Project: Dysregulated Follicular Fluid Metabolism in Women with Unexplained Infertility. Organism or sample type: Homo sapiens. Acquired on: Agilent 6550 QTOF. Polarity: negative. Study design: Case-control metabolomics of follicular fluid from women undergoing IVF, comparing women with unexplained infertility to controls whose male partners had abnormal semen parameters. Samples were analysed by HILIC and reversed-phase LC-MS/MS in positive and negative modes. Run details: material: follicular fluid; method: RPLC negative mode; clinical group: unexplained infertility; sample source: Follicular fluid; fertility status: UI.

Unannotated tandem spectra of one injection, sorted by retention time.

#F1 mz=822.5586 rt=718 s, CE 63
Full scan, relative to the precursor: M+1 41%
```
152.9921/23,
168.0395/690,
169.0412/54,
186.9947/25,
224.0654/55,
242.0764/30,
255.2275/116,
279.2262/285,
280.2292/93,
281.2424/1000,
282.2447/188,
283.2575/604,
284.2601/105,
303.2278/30,
309.2735/38,
397.0324/25,
429.0027/20
```

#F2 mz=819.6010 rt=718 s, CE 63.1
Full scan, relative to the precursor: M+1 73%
```
168.0389/1000,
169.0394/29,
224.0645/41,
255.2276/36,
279.2272/514,
280.2318/107,
281.2417/294,
282.2479/31,
283.2589/430,
284.2621/49
```

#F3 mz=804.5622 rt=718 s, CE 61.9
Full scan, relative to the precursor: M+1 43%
```
111.0047/32,
118.9870/31,
140.9912/24,
152.9901/24,
168.0388/986,
169.0420/41,
170.0441/53,
224.0638/106,
225.0619/25,
242.0716/20,
242.9599/29,
242.9832/32,
255.2277/1000,
256.2313/191,
266.9815/47,
267.2244/33,
269.2415/34,
270.9932/27,
279.2271/261,
280.2299/51,
281.2418/852,
282.2455/221,
283.2584/476,
284.2365/31,
284.2599/89,
307.2571/20,
340.9403/22,
366.0079/25,
395.9805/23,
412.9646/32,
430.9862/26,
532.9882/24,
744.6005/24
```

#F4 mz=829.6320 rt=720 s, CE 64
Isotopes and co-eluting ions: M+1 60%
```
168.0394/1000,
169.0417/33,
279.2270/360,
280.2313/91,
281.2436/303,
282.2506/30,
283.2578/220,
284.2620/68,
305.2440/23,
771.6225/20
```

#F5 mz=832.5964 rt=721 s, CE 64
```
152.9911/48,
168.0393/1000,
169.0408/59,
170.0441/21,
224.0647/39,
241.0059/29,
255.2234/61,
256.2279/32,
279.2262/71,
280.2301/58,
281.2426/624,
282.2454/144,
283.2581/248,
284.2614/85,
304.2209/24,
305.2426/20,
307.2565/26,
309.2735/31
```

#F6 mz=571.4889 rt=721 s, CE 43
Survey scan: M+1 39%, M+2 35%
```
118.9897/752,
196.9882/422,
204.9894/528,
220.9942/427,
221.1500/510,
222.0206/524,
226.9910/780,
234.0023/694,
246.9633/1000,
250.9873/581,
255.0000/839,
261.1445/402,
278.9817/571,
279.9937/467,
284.9887/403,
285.0120/547,
288.0010/544,
288.9884/475,
304.9478/480,
315.9659/382,
316.9817/737,
322.9995/485,
324.9791/416,
328.9687/391,
330.9755/560,
332.9691/667,
337.9813/564,
354.9938/527,
394.0263/604,
396.9779/374,
428.9719/537,
442.0005/422,
454.9778/442,
464.9415/418,
514.9005/417,
526.3445/490
```

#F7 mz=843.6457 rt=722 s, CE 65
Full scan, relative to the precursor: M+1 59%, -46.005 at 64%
```
168.0391/1000,
169.0428/28,
283.2588/84,
303.2256/31,
305.2411/68
```

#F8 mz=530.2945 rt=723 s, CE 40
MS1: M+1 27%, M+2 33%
```
132.9839/21,
152.9908/30,
168.0382/35,
224.0623/135,
255.2274/1000,
256.1958/25,
256.2299/229,
257.2343/39,
282.9940/24
```

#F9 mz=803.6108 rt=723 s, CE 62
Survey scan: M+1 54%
```
168.0391/1000,
169.0380/30,
224.0644/45,
255.2275/542,
256.2311/40,
279.2262/102,
280.2308/44,
281.2422/404,
282.2477/65,
283.2589/153,
304.2323/21,
305.2402/39,
743.5932/28
```

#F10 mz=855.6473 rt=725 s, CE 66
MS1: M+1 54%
```
168.0388/1000,
169.0423/27,
283.2583/40,
305.2419/29
```

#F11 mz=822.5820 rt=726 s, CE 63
```
152.9924/26,
168.0390/1000,
169.0422/69,
170.0441/42,
224.0652/23,
255.2259/47,
279.2255/148,
280.2309/114,
281.2427/410,
282.2437/91,
283.2585/288,
284.2595/61,
772.6281/22
```

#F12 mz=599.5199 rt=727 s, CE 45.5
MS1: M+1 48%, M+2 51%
```
128.8873/473,
128.9930/584,
150.0977/521,
160.8363/464,
161.0179/503,
164.9892/554,
168.9835/449,
187.0923/418,
196.9754/578,
216.9855/664,
224.9364/545,
227.9903/496,
277.0295/458,
298.9991/750,
304.0603/483,
304.9542/455,
325.1302/1000,
326.9860/558,
328.2267/623,
328.9705/766,
344.0176/547,
347.9785/549,
349.9749/428,
352.9763/484,
359.0228/621,
374.9361/483,
396.9590/563,
397.0071/587,
403.0876/443,
412.9766/600,
416.9700/491,
471.9591/522,
476.9774/656,
482.9575/428,
549.9712/477,
562.9832/790
```

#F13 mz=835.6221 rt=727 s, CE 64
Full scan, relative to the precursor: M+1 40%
```
168.0382/1000,
169.0411/60,
170.0447/58,
241.0054/21,
280.2335/23,
281.2396/36,
282.2471/35,
283.2590/56
```

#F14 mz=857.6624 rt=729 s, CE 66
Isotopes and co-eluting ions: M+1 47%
```
168.0391/1000,
169.0417/53,
170.0403/22,
283.2580/29
```

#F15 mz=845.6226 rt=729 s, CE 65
```
168.0392/1000,
169.0417/32,
283.2583/20,
305.2424/23
```

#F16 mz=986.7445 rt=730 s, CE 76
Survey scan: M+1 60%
```
107.0808/39,
127.0735/44,
136.9982/100,
141.0905/39,
152.9905/423,
182.1200/39,
219.1348/41,
229.1920/48,
231.1572/43,
231.1867/47,
239.2315/143,
242.9718/44,
259.2358/78,
265.2433/40,
267.2605/105,
268.2660/48,
279.2274/568,
281.2405/89,
282.2460/101,
303.2265/1000,
304.2306/209,
305.2386/160,
329.2446/69,
331.2270/88,
331.2570/186,
332.2623/46,
360.2223/59,
375.2187/82,
376.2231/46,
378.2326/72,
401.2362/49,
403.2528/60,
404.2446/39,
434.2532/40,
461.9563/42,
704.9579/40
```

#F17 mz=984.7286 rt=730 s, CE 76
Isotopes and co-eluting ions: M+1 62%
```
104.9504/40,
116.9256/31,
122.9800/36,
130.9614/39,
134.9799/64,
137.1290/42,
149.1281/33,
152.9906/375,
163.0692/54,
177.0886/67,
177.1622/33,
195.1308/40,
205.1905/67,
231.2010/38,
239.2320/303,
255.2057/34,
259.2355/140,
260.2399/62,
265.2465/101,
267.2652/57,
279.2285/383,
281.2406/99,
282.2488/40,
285.2138/32,
301.1516/34,
303.2263/1000,
304.2289/215,
305.2390/103,
327.2188/47,
329.2394/77,
331.2562/106,
375.2234/134,
378.2372/57,
396.9805/36,
401.2406/58,
656.4854/29
```

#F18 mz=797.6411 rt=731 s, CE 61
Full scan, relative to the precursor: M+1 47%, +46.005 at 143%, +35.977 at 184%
```
168.0388/1000,
169.0428/84,
170.0443/27,
255.2058/30,
255.2273/126,
256.2353/44,
281.2407/40,
282.2451/35,
283.2553/57,
284.2644/28
```

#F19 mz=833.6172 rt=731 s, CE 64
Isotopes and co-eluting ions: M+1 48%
```
152.9909/21,
168.0390/1000,
169.0394/31,
255.2261/27,
281.2411/75,
282.2451/32,
284.2615/33
```

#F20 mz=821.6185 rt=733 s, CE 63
```
168.0390/1000,
169.0426/49,
170.0440/29,
279.2271/64,
280.2287/36,
281.2433/91,
283.2574/87,
284.2649/33,
771.6297/29
```

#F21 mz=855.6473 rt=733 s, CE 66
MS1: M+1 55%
```
168.0391/1000,
169.0410/29
```

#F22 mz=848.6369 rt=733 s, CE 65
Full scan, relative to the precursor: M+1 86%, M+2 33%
```
168.0389/1000,
169.0421/81
```

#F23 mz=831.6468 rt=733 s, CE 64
```
168.0387/1000,
169.0429/62,
255.2254/33,
279.2225/37,
281.2426/69,
282.2467/29,
283.2613/54,
783.6279/23
```

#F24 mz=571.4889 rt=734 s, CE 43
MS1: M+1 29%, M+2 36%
```
111.0406/471,
125.0938/491,
156.9088/425,
197.0026/632,
204.9847/711,
206.9587/575,
207.0140/690,
221.0918/633,
221.1131/631,
223.1128/660,
223.1281/670,
242.0277/714,
258.9770/468,
264.9961/443,
279.9699/522,
284.9953/659,
293.9935/552,
304.9813/582,
318.9939/641,
324.9130/732,
324.9842/934,
328.9818/609,
330.9585/750,
333.2227/686,
340.9902/1000,
352.9796/848,
359.0057/614,
364.9762/594,
366.9810/464,
385.0018/785,
396.9869/676,
427.9841/417,
436.9706/423,
442.9746/664,
444.9705/454,
445.3596/486
```

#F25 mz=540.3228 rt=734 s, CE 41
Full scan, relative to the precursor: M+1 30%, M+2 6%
```
115.0000/30,
122.9727/24,
152.9831/30,
168.0372/30,
224.0652/154,
255.2267/1000,
256.2305/257,
282.9765/28,
308.0140/22,
322.9865/26,
326.9744/26,
502.9644/22
```

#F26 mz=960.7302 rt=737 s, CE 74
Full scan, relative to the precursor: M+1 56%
```
134.9547/39,
134.9831/62,
136.9980/59,
148.9967/35,
152.9924/263,
162.9764/35,
192.1121/31,
205.1843/51,
211.2035/31,
231.2059/54,
233.0922/36,
237.2251/38,
239.1921/30,
239.2326/128,
240.2381/89,
241.2124/41,
255.2311/67,
256.2274/38,
259.2011/44,
259.2404/40,
279.2277/1000,
280.2303/141,
281.2407/146,
282.2338/52,
298.9883/32,
301.2138/35,
303.2259/574,
304.2317/227,
305.2408/145,
375.2192/145,
378.2331/54,
393.2274/73,
395.2390/33,
598.9477/33,
674.5014/36,
675.5150/31
```

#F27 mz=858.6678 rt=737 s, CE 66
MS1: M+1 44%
```
152.9893/27,
168.0387/1000,
169.0245/23,
169.0387/34,
241.0053/36,
279.2298/34,
283.2584/47,
307.2570/25
```

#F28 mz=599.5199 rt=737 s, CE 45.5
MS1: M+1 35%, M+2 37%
```
102.9544/738,
130.9886/820,
132.0410/434,
142.9913/717,
154.9877/471,
211.0108/654,
224.0647/1000,
228.9852/601,
248.9839/855,
252.9772/347,
266.9790/405,
277.0283/405,
288.9585/421,
296.9758/807,
307.9993/500,
314.9714/431,
315.0139/360,
325.0046/455,
337.9691/669,
346.9573/482,
349.9667/350,
358.9810/451,
362.9795/446,
366.9743/401,
374.9744/396,
376.9738/578,
380.9661/574,
380.9865/502,
394.9775/474,
396.9314/502,
405.9732/437,
410.0020/538,
416.9999/601,
455.9823/383,
461.0091/505,
500.9383/413
```

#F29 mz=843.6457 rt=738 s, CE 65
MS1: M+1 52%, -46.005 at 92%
```
168.0392/1000,
169.0430/21,
283.2584/25,
305.2432/24
```

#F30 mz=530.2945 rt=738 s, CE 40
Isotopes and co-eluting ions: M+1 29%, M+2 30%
```
168.0356/47,
224.0643/100,
242.0775/30,
255.2275/1000,
256.2319/166
```

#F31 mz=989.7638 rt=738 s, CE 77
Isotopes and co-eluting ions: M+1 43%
```
114.9902/83,
136.9978/65,
152.9913/245,
163.0701/55,
168.0376/85,
177.0896/53,
201.0850/51,
203.1768/58,
239.2342/92,
241.0041/67,
259.2383/166,
267.2639/191,
268.2652/106,
279.2285/1000,
280.2310/341,
281.2057/70,
281.2413/256,
282.2472/135,
303.2278/496,
304.2296/265,
305.2398/240,
306.2452/59,
309.2569/61,
331.2578/295,
374.9926/90,
378.2387/48,
386.9780/51,
401.2389/64,
403.2533/134,
414.3610/51,
446.2520/50,
467.0067/50,
548.9830/54,
554.9787/58,
593.9270/48,
955.9545/49
```

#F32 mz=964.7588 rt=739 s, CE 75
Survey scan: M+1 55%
```
134.9798/31,
136.9062/21,
152.8815/30,
152.9911/76,
154.8929/51,
196.9933/26,
204.9843/21,
211.0343/36,
239.2331/31,
255.2261/163,
256.2330/48,
257.9394/26,
265.2495/24,
267.2625/102,
279.2274/1000,
280.2276/193,
281.2428/764,
282.2469/122,
283.2422/28,
309.2753/29,
330.1602/25,
375.2254/40,
403.2559/23,
424.9740/20,
446.9188/23,
450.9687/23,
470.9817/20,
474.9577/26,
476.9692/26,
537.9995/20,
542.9787/39,
544.9519/21,
851.9091/20
```

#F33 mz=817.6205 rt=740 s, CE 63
```
168.0387/1000,
169.0410/26,
255.2261/52,
279.2275/110,
283.2569/40,
305.2430/39
```

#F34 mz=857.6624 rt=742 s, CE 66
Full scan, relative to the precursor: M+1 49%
```
168.0393/1000
```

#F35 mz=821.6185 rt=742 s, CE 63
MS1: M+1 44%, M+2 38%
```
168.0390/1000,
169.0396/45,
281.2444/26
```

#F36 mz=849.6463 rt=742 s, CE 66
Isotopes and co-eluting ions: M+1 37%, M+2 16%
```
168.0391/1000,
169.0412/65,
170.0438/22
```

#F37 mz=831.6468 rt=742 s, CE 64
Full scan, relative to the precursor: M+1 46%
```
168.0389/1000,
169.0399/46,
281.2417/23,
283.2607/21
```

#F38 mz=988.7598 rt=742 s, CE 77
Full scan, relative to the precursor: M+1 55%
```
123.0776/62,
136.9999/51,
152.0795/74,
152.9913/307,
154.8875/48,
155.1034/126,
168.9745/64,
181.0457/55,
226.1471/68,
235.2003/52,
239.2291/72,
259.2383/66,
260.2372/58,
260.9869/56,
265.2448/119,
267.2647/123,
279.2275/848,
280.2309/168,
281.2411/236,
303.2263/1000,
304.1925/115,
304.2232/225,
305.2145/96,
305.2380/221,
306.2455/69,
329.2393/71,
331.2563/229,
332.2581/90,
334.2659/51,
360.2218/60,
403.2546/63,
404.2641/52,
405.2649/48,
417.9749/60,
428.9235/47,
488.9898/54
```

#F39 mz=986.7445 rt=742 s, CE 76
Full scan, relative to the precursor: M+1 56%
```
123.0773/34,
128.8763/30,
130.9640/30,
134.9827/71,
144.8685/33,
152.9905/148,
163.0131/46,
163.1463/35,
205.1912/48,
209.1457/31,
231.2065/88,
239.2324/193,
240.2372/75,
259.2361/111,
265.2494/35,
267.2633/79,
268.2660/35,
279.2275/469,
280.2297/50,
281.2401/100,
287.2691/37,
303.2261/1000,
304.2307/217,
305.2166/50,
305.2433/114,
329.2456/64,
331.2563/276,
332.2605/52,
375.2229/111,
378.2389/42,
393.2223/44,
403.2531/50,
404.2581/32,
421.2503/30,
456.9710/34,
590.9727/32
```

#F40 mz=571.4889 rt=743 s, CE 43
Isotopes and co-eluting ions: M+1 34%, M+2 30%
```
116.9928/653,
128.0278/478,
166.9929/573,
181.1209/665,
205.9630/533,
221.0876/483,
222.0932/571,
222.9902/937,
253.9858/374,
266.9752/485,
268.0439/1000,
276.9867/389,
278.9779/933,
279.0595/697,
279.2266/551,
283.0171/578,
312.9578/358,
321.2054/710,
323.0615/566,
327.9877/730,
330.9139/459,
340.9763/868,
350.9841/455,
377.1238/589,
378.9774/389,
379.9677/566,
388.3209/358,
407.3022/351,
408.9696/413,
414.9761/525,
423.9710/382,
430.3441/390,
449.3135/379,
450.9214/352,
463.9720/847,
500.0012/400
```
